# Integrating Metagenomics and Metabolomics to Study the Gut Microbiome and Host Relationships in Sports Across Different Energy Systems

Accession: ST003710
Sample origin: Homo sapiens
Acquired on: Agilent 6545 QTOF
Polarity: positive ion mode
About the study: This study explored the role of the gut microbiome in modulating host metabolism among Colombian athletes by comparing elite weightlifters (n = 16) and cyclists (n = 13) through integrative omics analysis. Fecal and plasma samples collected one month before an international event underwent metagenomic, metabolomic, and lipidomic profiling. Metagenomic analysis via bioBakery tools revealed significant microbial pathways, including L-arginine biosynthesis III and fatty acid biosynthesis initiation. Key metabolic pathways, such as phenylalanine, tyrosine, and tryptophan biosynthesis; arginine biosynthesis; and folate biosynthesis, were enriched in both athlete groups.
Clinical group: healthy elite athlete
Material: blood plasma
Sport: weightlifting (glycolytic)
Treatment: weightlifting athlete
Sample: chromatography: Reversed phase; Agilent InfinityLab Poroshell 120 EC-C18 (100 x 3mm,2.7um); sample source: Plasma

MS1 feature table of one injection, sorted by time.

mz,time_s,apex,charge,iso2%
769.556,764,1.2e3,-,-
524.367,765,4.2e3,2,-
569.426,765,2.6e3,-,-
537.376,765,2.3e3,-,-
122.054,765,1.3e3,-,-
385.293,766,6.6e3,1,-
502.349,766,4.5e3,2,-
465.250,766,3.7e3,-,-
525.400,766,3.1e3,-,-
115.964,766,1.5e3,-,-
401.267,766,1.4e3,-,-
339.274,766,1.2e3,-,-
76.943,766,1.2e3,-,-
363.311,767,6.1e3,1,-
487.232,767,4.7e3,-,-
503.206,767,3.7e3,1,-
380.338,767,2.7e3,-,-
493.834,767,1.8e3,2,-
460.295,767,1.3e3,-,-
536.372,768,5.3e3,-,-
480.336,768,5.1e3,2,-
481.374,768,3.9e3,1,29
437.347,769,6.8e3,1,-
161.096,769,2.8e3,-,-
471.823,769,2.3e3,2,-
247.206,769,2.0e3,-,-
135.080,769,1.9e3,-,-
942.637,769,1.7e3,-,-
298.366,769,1.3e3,-,-
452.314,769,1.3e3,-,-
283.175,769,1.2e3,-,-
311.295,770,4.2e3,-,-
305.269,770,3.9e3,-,-
395.277,770,3.8e3,-,-
898.611,770,3.7e3,1,-
133.086,770,3.6e3,-,-
355.284,770,3.1e3,-,-
449.809,770,2.7e3,2,-
504.307,770,1.8e3,-,-
772.472,770,1.6e3,1,-
177.112,770,1.6e3,-,-
57.070,770,1.6e3,-,-
118.097,770,1.3e3,-,-
327.251,770,1.2e3,-,-
341.305,770,7.0e3,1,-
496.376,770,5.9e3,1,-
534.392,770,3.1e3,-,-
227.202,770,1.7e3,-,-
89.940,770,1.5e3,-,-
458.323,771,2.8e3,2,-
427.796,771,1.6e3,-,-
151.096,771,1.4e3,-,-
195.122,772,2.6e3,-,-
427.390,772,2.0e3,-,-
447.346,772,1.4e3,-,-
102.955,772,1.4e3,-,-
112.099,772,1.4e3,-,-
62.929,772,1.3e3,-,-
228.232,772,1.2e3,-,-
494.361,773,4.6e3,1,-
71.940,773,2.5e3,-,-
906.486,773,1.7e3,-,-
613.261,774,2.4e3,-,-
93.956,774,2.0e3,-,-
585.375,774,1.4e3,-,-
814.571,774,1.3e3,-,-
646.279,775,7.5e3,1,21
506.361,775,5.6e3,-,-
623.291,775,5.3e3,1,-
626.297,775,5.2e3,1,39
566.340,775,2.7e3,-,-
240.100,775,2.6e3,-,-
869.374,775,2.3e3,-,-
607.292,775,2.1e3,-,-
662.253,775,2.0e3,-,-
891.352,775,2.0e3,-,-
616.267,775,1.8e3,-,-
799.539,775,1.7e3,-,-
580.293,775,1.6e3,-,-
592.347,775,1.6e3,-,-
619.296,775,1.5e3,-,-
614.340,775,1.4e3,-,-
98.984,776,6.3e3,-,-
424.364,776,4.8e3,1,-
407.337,776,3.2e3,-,-
487.279,776,3.1e3,-,-
606.286,776,3.0e3,-,-
551.396,776,1.9e3,-,-
608.322,776,1.6e3,-,-
165.055,776,1.5e3,-,-
504.321,776,1.4e3,-,-
368.426,776,1.3e3,-,-
429.319,777,4.9e3,1,-
531.258,777,2.3e3,-,-
547.232,777,2.0e3,-,-
574.387,777,1.5e3,-,-
445.293,777,1.2e3,-,-
167.994,778,2.5e3,-,-
405.338,778,1.8e3,-,-
158.154,778,1.5e3,-,-
406.331,779,1.8e3,-,-
395.241,779,1.7e3,-,-
233.191,779,1.5e3,-,-
705.479,779,1.4e3,-,-
69.070,779,1.3e3,-,-
141.114,780,1.8e3,-,-
295.228,780,1.7e3,-,-
163.112,781,2.4e3,-,-
135.117,781,1.8e3,-,-
132.102,781,1.5e3,-,-
860.501,781,1.3e3,-,-
661.454,782,1.8e3,1,-
455.393,782,1.7e3,-,-
263.237,782,1.4e3,-,-
101.059,782,1.4e3,-,-
311.165,782,1.3e3,-,-
575.284,783,4.9e3,1,-
473.346,783,4.6e3,-,-
232.170,783,3.9e3,-,-
617.427,783,2.2e3,-,-
311.295,783,1.7e3,-,-
451.364,783,1.4e3,-,-
468.390,784,6.6e3,1,-
102.955,784,1.3e3,-,-
479.334,784,1.3e3,-,-
880.478,785,3.0e3,-,-
386.382,785,2.2e3,-,-
381.207,785,2.2e3,-,-
920.453,785,1.9e3,1,-
591.257,785,1.5e3,-,-
288.252,785,1.2e3,-,-
607.182,786,3.7e3,1,-
882.494,786,2.9e3,-,-
573.401,786,2.5e3,1,-
930.493,786,1.6e3,-,-
503.335,786,1.4e3,-,-
787.706,786,1.2e3,-,-
338.377,786,1.2e3,-,-
904.478,787,5.1e3,1,-
473.360,787,4.8e3,-,-
529.376,787,4.1e3,1,49
116.972,787,3.9e3,-,-
538.244,787,3.8e3,-,-
339.346,787,3.8e3,-,-
464.315,787,3.7e3,-,-
483.367,787,3.1e3,-,-
302.020,787,2.6e3,-,-
249.185,787,2.6e3,-,-
513.356,787,2.5e3,-,-
118.967,787,2.3e3,-,-
191.143,787,1.9e3,-,-
133.101,787,1.6e3,-,-
889.529,787,1.5e3,-,-
504.345,787,1.5e3,-,-
115.964,787,1.4e3,-,-
505.350,787,1.4e3,-,-
769.552,787,1.2e3,-,-
768.642,787,1.2e3,-,-
619.492,788,6.8e3,1,-
504.307,788,6.5e3,1,-
279.232,788,5.7e3,-,-
77.039,788,3.3e3,-,-
291.232,788,2.5e3,-,-
517.372,788,2.5e3,-,-
221.190,788,2.2e3,-,-
310.310,788,1.9e3,-,-
121.101,788,1.8e3,-,-
908.509,788,1.5e3,-,-
147.080,788,1.4e3,-,-
797.653,788,1.3e3,-,-
862.508,788,1.3e3,-,-
98.971,788,1.3e3,-,-
403.232,788,1.3e3,-,-
339.271,788,1.2e3,-,-
512.417,789,6.9e3,1,-
360.291,789,6.5e3,-,-
619.308,789,3.1e3,-,-
107.049,789,3.1e3,-,-
281.248,789,3.0e3,-,-
341.287,789,2.1e3,-,-
359.207,789,1.4e3,-,-
788.558,789,1.3e3,1,-
507.330,789,1.3e3,-,-
298.368,789,1.2e3,-,-
830.569,790,6.9e3,-,-
485.349,790,4.9e3,1,25
165.091,790,1.6e3,-,-
824.556,790,1.5e3,-,-
323.278,790,1.4e3,-,-
755.543,790,1.2e3,-,-
441.322,791,4.2e3,-,-
397.295,791,3.3e3,-,-
414.322,791,2.8e3,-,-
271.155,791,2.7e3,-,-
315.181,791,1.5e3,-,-
592.349,792,2.9e3,1,40
648.279,792,1.9e3,-,-
549.365,792,1.8e3,-,-
865.482,792,1.5e3,-,-
811.368,792,1.5e3,-,-
945.123,792,1.3e3,-,-
623.292,793,7.6e3,1,-
550.830,793,7.1e3,2,-
869.374,793,6.7e3,1,-
258.111,793,6.2e3,-,-
580.291,793,6.2e3,1,52
812.512,793,5.6e3,2,-
543.346,793,5.2e3,2,-
606.287,793,4.9e3,1,-
535.356,793,4.7e3,2,-
797.038,793,4.4e3,2,-
314.030,793,4.3e3,-,-
641.451,793,3.9e3,-,-
566.341,793,3.6e3,1,38
1091.701,793,3.2e3,1,-
805.026,793,2.7e3,-,-
608.324,793,2.2e3,-,-
1071.217,793,1.9e3,-,-
557.447,793,1.9e3,-,-
943.114,793,1.9e3,2,-
863.976,793,1.7e3,-,-
841.986,793,1.6e3,-,-
614.340,793,1.2e3,-,-
487.280,794,6.1e3,1,-
1072.709,794,6.0e3,1,-
550.387,794,5.6e3,1,29
619.295,794,4.2e3,1,28
808.033,794,3.4e3,1,-
825.005,794,2.6e3,2,-
316.025,794,2.1e3,-,-
563.824,794,1.7e3,-,-
814.567,794,1.6e3,1,-
842.989,794,1.6e3,-,-
564.359,795,1.7e3,-,-
932.118,795,1.5e3,-,-
669.432,795,1.3e3,-,-
618.267,795,1.3e3,-,-
799.542,795,1.3e3,-,-
941.609,795,1.2e3,-,-
680.427,796,2.1e3,-,-
797.589,796,1.8e3,-,-
616.269,796,1.8e3,-,-
681.429,796,1.8e3,2,-
926.637,796,1.6e3,-,-
503.255,796,1.5e3,-,-
600.469,797,4.1e3,1,-
662.253,797,3.0e3,1,-
756.591,797,2.8e3,-,-
520.336,797,1.3e3,-,-
117.935,797,1.3e3,-,-
687.543,797,1.2e3,-,-
820.527,798,5.4e3,-,-
644.495,798,4.5e3,-,-
776.573,798,2.7e3,1,-
822.537,799,2.3e3,-,-
779.540,799,1.2e3,-,-
277.218,799,1.2e3,-,-
724.452,800,1.4e3,-,-
281.051,801,3.6e3,-,-
811.559,801,1.7e3,-,-
768.477,801,1.2e3,-,-
688.520,802,4.5e3,-,-
592.470,802,2.0e3,1,-
461.324,802,1.9e3,-,-
486.379,802,1.9e3,-,-
770.566,802,1.8e3,-,-
817.591,802,1.2e3,-,-
922.456,802,1.2e3,-,-
285.243,803,3.2e3,-,-
93.956,803,1.8e3,-,-
114.091,803,1.4e3,-,-
282.280,804,2.7e3,-,-
824.562,804,1.9e3,-,-
866.524,804,1.5e3,-,-
449.362,804,1.4e3,-,-
529.351,805,3.0e3,-,-
223.169,805,2.7e3,-,-
645.498,805,1.9e3,-,-
718.590,805,1.2e3,-,-
224.128,806,4.1e3,-,-
468.442,806,3.7e3,-,-
776.572,806,3.3e3,-,-
101.060,806,1.6e3,-,-
747.608,806,1.3e3,-,-
772.615,807,1.8e3,-,-
600.403,807,1.5e3,-,-
922.466,807,1.5e3,-,-
583.326,808,4.2e3,1,-
71.930,808,1.7e3,-,-
132.102,808,1.6e3,-,-
341.307,808,1.5e3,-,-
195.122,808,1.5e3,-,-
585.375,808,1.4e3,-,-
775.604,808,1.4e3,-,-
261.222,809,2.0e3,-,-
424.363,809,1.8e3,-,-
185.080,809,1.3e3,-,-
899.495,809,1.2e3,-,-
556.442,810,5.4e3,-,-
503.335,810,3.1e3,-,-
95.086,810,2.6e3,-,-
219.175,810,2.5e3,-,-
463.342,810,2.4e3,-,-
504.342,810,1.7e3,-,-
96.938,810,1.5e3,-,-
338.377,810,1.3e3,-,-
688.520,811,5.5e3,1,-
572.370,811,4.1e3,1,-
157.123,811,2.7e3,-,-
97.101,811,2.6e3,-,-
149.097,811,2.4e3,-,-
97.065,811,2.4e3,-,-
55.055,811,2.2e3,-,-
281.051,811,2.2e3,-,-
287.222,811,2.1e3,-,-
245.175,811,1.8e3,-,-
203.128,811,1.6e3,-,-
678.508,811,1.6e3,-,-
736.521,811,1.6e3,-,-
789.560,811,1.5e3,-,-
513.419,811,1.2e3,-,-
887.507,811,1.2e3,-,-
751.551,811,1.2e3,-,-
507.366,812,3.6e3,-,-
167.107,812,2.1e3,-,-
468.419,812,1.5e3,-,-
93.070,812,1.4e3,-,-
823.539,812,1.4e3,1,-
468.344,813,2.0e3,-,-
222.113,813,1.5e3,-,-
631.482,813,1.2e3,-,-
505.351,814,7.5e3,-,-
644.495,814,6.7e3,1,-
228.232,814,4.8e3,-,-
787.660,814,3.9e3,-,-
223.169,814,3.1e3,-,-
450.319,814,2.1e3,-,-
725.556,814,1.3e3,-,-
101.948,814,1.3e3,-,-
75.954,814,1.2e3,-,-
529.351,814,1.2e3,-,-
716.521,815,1.6e3,-,-
675.508,815,1.3e3,-,-
600.469,816,7.0e3,1,-
199.170,816,5.7e3,-,-
466.358,816,3.7e3,-,-
648.469,816,2.5e3,-,-
386.382,816,2.2e3,-,-
692.495,816,2.0e3,-,-
602.431,816,1.9e3,2,-
344.317,817,2.7e3,-,-
74.938,817,1.5e3,-,-
627.536,817,1.2e3,-,-
552.403,818,4.5e3,1,-
105.034,818,1.8e3,-,-
755.606,818,1.4e3,-,-
131.086,818,1.4e3,-,-
862.503,818,1.3e3,-,-
579.221,819,2.1e3,-,-
574.265,819,2.0e3,-,-
604.442,819,1.7e3,-,-
628.462,819,1.3e3,-,-
587.456,819,1.3e3,-,-
580.417,820,4.8e3,2,-
531.366,820,2.4e3,-,-
87.937,820,2.2e3,-,-
383.205,820,1.9e3,-,-
346.010,820,1.5e3,-,-
532.373,821,4.2e3,1,-
889.528,821,1.8e3,-,-
249.185,821,1.4e3,-,-
77.941,822,5.8e3,-,-
530.359,822,2.3e3,-,-
102.955,822,1.7e3,-,-
577.482,822,1.2e3,-,-
129.018,823,4.5e3,-,-
558.403,823,4.4e3,2,-
185.081,823,3.3e3,-,-
561.414,823,2.4e3,-,-
701.560,823,1.9e3,-,-
719.537,823,1.7e3,-,-
139.003,823,1.6e3,-,-
560.416,823,1.5e3,-,-
745.558,823,1.4e3,-,-
230.248,823,1.3e3,-,-
672.491,823,1.3e3,-,-
149.097,823,1.3e3,-,-
468.439,823,1.2e3,-,-
481.352,824,6.0e3,1,-
399.326,824,3.9e3,-,-
425.216,824,3.6e3,-,-
451.364,824,2.3e3,-,-
263.237,824,1.7e3,-,-
340.354,824,1.6e3,-,-
125.000,824,1.2e3,-,-
325.181,825,7.5e3,1,-
424.364,825,7.3e3,1,-
376.319,825,6.2e3,1,-
319.300,825,3.6e3,-,-
536.391,825,3.5e3,2,-
